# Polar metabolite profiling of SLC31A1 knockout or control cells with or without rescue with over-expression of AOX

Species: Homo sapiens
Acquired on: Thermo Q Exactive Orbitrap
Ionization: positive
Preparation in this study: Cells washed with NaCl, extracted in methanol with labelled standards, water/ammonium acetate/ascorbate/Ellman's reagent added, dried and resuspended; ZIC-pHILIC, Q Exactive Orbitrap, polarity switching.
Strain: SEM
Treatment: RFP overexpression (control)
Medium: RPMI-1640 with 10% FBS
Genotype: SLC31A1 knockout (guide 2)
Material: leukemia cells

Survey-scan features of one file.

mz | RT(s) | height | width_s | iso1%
116.071 | 304 | 3.3e4 | 15 | -
355.112 | 305 | 5.8e4 | 29 | -
112.022 | 305 | 4.4e4 | 46 | -
356.108 | 305 | 4.3e4 | 57 | -
246.061 | 305 | 4.2e4 | 15 | -
85.028 | 305 | 3.4e4 | 9 | -
274.274 | 307 | 4.2e4 | 24 | -
229.043 | 307 | 3.7e4 | 16 | -
90.091 | 307 | 3.5e4 | 27 | -
136.112 | 307 | 3.3e4 | 38 | -
150.027 | 307 | 3.2e4 | 6 | -
209.059 | 308 | 1.7e5 | 25 | -
134.081 | 308 | 9.1e4 | 34 | -
309.126 | 308 | 8.1e4 | 18 | -
159.121 | 308 | 3.7e4 | 9 | -
398.975 | 309 | 7.0e4 | 16 | -
124.022 | 309 | 6.6e4 | 71 | -
89.071 | 309 | 4.4e4 | 18 | -
355.064 | 309 | 3.9e4 | 12 | -
493.120 | 311 | 8.8e4 | 28 | -
329.060 | 311 | 8.3e4 | 16 | -
286.103 | 311 | 7.3e4 | 35 | -
345.086 | 311 | 5.4e4 | 18 | -
384.102 | 311 | 5.1e4 | 21 | -
185.056 | 311 | 5.1e4 | 28 | -
110.060 | 311 | 4.0e4 | 28 | -
329.086 | 311 | 3.6e4 | 10 | -
167.034 | 311 | 3.2e4 | 19 | -
285.071 | 312 | 3.3e5 | 19 | 13
275.076 | 312 | 2.8e5 | 19 | -
242.066 | 312 | 2.4e5 | 19 | -
148.097 | 312 | 1.5e5 | 22 | -
286.092 | 312 | 1.4e5 | 46 | -
271.038 | 312 | 1.4e5 | 19 | -
146.081 | 312 | 1.0e5 | 22 | -
304.065 | 312 | 9.9e4 | 27 | -
166.050 | 312 | 8.1e4 | 53 | -
144.102 | 312 | 7.5e4 | 29 | -
286.055 | 312 | 6.5e4 | 16 | -
242.077 | 312 | 6.0e4 | 19 | -
152.082 | 312 | 5.8e4 | 41 | -
368.107 | 312 | 5.3e4 | 85 | -
199.108 | 312 | 5.2e4 | 44 | -
385.069 | 312 | 5.1e4 | 37 | -
375.091 | 312 | 4.8e4 | 32 | -
423.150 | 312 | 4.6e4 | 34 | -
339.129 | 312 | 4.0e4 | 18 | -
215.066 | 314 | 3.7e5 | 52 | 11
413.081 | 314 | 1.7e5 | 13 | -
697.014 | 314 | 1.3e5 | 22 | 42
132.106 | 314 | 9.1e4 | 19 | -
403.004 | 314 | 9.1e4 | 19 | -
384.085 | 314 | 7.6e4 | 27 | -
940.001 | 314 | 7.2e4 | 52 | -
274.092 | 314 | 7.2e4 | 38 | -
526.022 | 314 | 7.0e4 | 18 | -
132.096 | 314 | 7.0e4 | 10 | -
140.107 | 314 | 6.3e4 | 34 | -
127.050 | 314 | 5.5e4 | 68 | -
477.949 | 314 | 5.2e4 | 31 | -
341.116 | 314 | 5.2e4 | 24 | -
830.903 | 314 | 5.2e4 | 9 | -
295.092 | 314 | 4.2e4 | 16 | -
90.547 | 314 | 3.8e4 | 18 | -
157.061 | 315 | 2.6e5 | 57 | -
163.071 | 315 | 2.6e5 | 22 | -
256.093 | 315 | 2.5e5 | 47 | -
176.092 | 315 | 1.5e5 | 27 | -
528.074 | 315 | 1.2e5 | 15 | -
241.082 | 315 | 8.3e4 | 34 | -
317.097 | 315 | 8.2e4 | 32 | -
395.070 | 315 | 7.1e4 | 15 | -
385.087 | 315 | 5.8e4 | 43 | -
369.091 | 315 | 5.3e4 | 40 | -
441.160 | 315 | 5.2e4 | 38 | -
170.045 | 315 | 5.1e4 | 69 | -
226.119 | 315 | 5.0e4 | 28 | -
252.098 | 315 | 4.9e4 | 15 | -
329.097 | 315 | 4.8e4 | 21 | -
255.109 | 315 | 4.6e4 | 19 | -
221.056 | 315 | 4.4e4 | 27 | -
156.029 | 315 | 4.3e4 | 9 | -
259.044 | 315 | 4.2e4 | 16 | -
86.060 | 317 | 4.4e5 | 32 | -
206.102 | 317 | 2.6e5 | 25 | -
215.055 | 317 | 1.7e5 | 29 | -
278.113 | 317 | 1.6e5 | 74 | -
209.092 | 317 | 1.6e5 | 21 | -
216.086 | 317 | 1.5e5 | 124 | -
216.098 | 317 | 1.5e5 | 22 | -
190.082 | 317 | 1.4e5 | 29 | -
164.055 | 317 | 1.1e5 | 24 | -
188.055 | 317 | 9.1e4 | 37 | -
205.118 | 317 | 9.0e4 | 35 | -
560.043 | 317 | 8.1e4 | 18 | -
213.123 | 317 | 7.8e4 | 21 | -
245.113 | 317 | 7.2e4 | 47 | -
261.060 | 317 | 5.9e4 | 28 | -
197.045 | 317 | 5.6e4 | 46 | -
136.076 | 317 | 5.1e4 | 21 | -
